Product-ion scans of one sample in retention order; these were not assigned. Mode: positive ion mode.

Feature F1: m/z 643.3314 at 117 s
Mass;I
155.082;194
217.118;253
284.124;999
314.135;176
369.213;437
397.208;838
427.219;224
468.282;163
496.277;236
643.334;411

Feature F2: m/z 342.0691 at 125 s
Mass;I
247.052;46
258.044;39
264.055;70
276.055;70
279.024;53
291.024;105
294.048;489
306.048;999
307.051;72
324.058;94

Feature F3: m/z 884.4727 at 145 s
Mass;I
169.134;257
197.128;464
215.139;485
280.165;195
296.197;225
298.176;281
375.151;214
571.272;405
670.341;999
671.344;172

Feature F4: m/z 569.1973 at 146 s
Mass;I
129.102;30
157.076;131
159.092;23
185.071;68
201.102;169
227.082;999
228.085;72
353.113;20
371.124;55
389.134;71

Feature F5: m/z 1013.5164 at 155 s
Mass;I
169.134;251
197.128;237
215.139;431
280.166;203
298.176;375
375.151;289
553.263;128
571.272;999
572.275;141
785.404;106

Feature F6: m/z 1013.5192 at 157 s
Mass;I
169.134;259
197.129;240
215.139;515
280.166;205
298.176;461
375.151;302
438.234;107
553.262;135
571.272;999
572.275;157

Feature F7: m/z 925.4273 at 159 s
Mass;I
225.124;69
240.098;123
258.109;81
288.119;362
298.103;142
315.130;128
354.164;83
482.225;215
539.246;999
540.249;145

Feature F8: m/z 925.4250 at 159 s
Mass;I
213.123;95
240.098;146
258.109;90
288.119;345
298.103;134
315.130;124
354.165;90
482.225;173
539.246;999
540.249;125

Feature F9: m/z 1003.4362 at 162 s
Mass;I
147.076;140
244.129;999
315.166;118
328.114;255
334.140;58
475.182;77
518.223;72
546.219;191
615.241;74
661.245;129

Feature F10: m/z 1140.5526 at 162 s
Mass;I
397.209;321
399.152;144
416.178;999
454.229;191
529.261;164
576.277;178
594.289;438
689.362;305
707.372;630
725.380;160

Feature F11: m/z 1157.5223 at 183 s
Mass;I
256.144;114
284.139;301
341.160;121
396.224;129
398.167;248
428.193;138
511.251;329
630.252;182
647.278;999
648.281;134

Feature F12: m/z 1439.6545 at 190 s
Mass;I
397.184;30
440.225;48
512.210;169
533.238;44
1125.047;28
1195.822;25
1199.579;27
1293.212;27
1421.639;50
1439.654;999

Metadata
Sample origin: Streptomyces sp.
MS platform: Q Exactive
Material: culture extract
Medium: ISP-2 agar
Method: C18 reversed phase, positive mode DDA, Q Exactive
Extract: methanol
Time: 14 days
Dataset: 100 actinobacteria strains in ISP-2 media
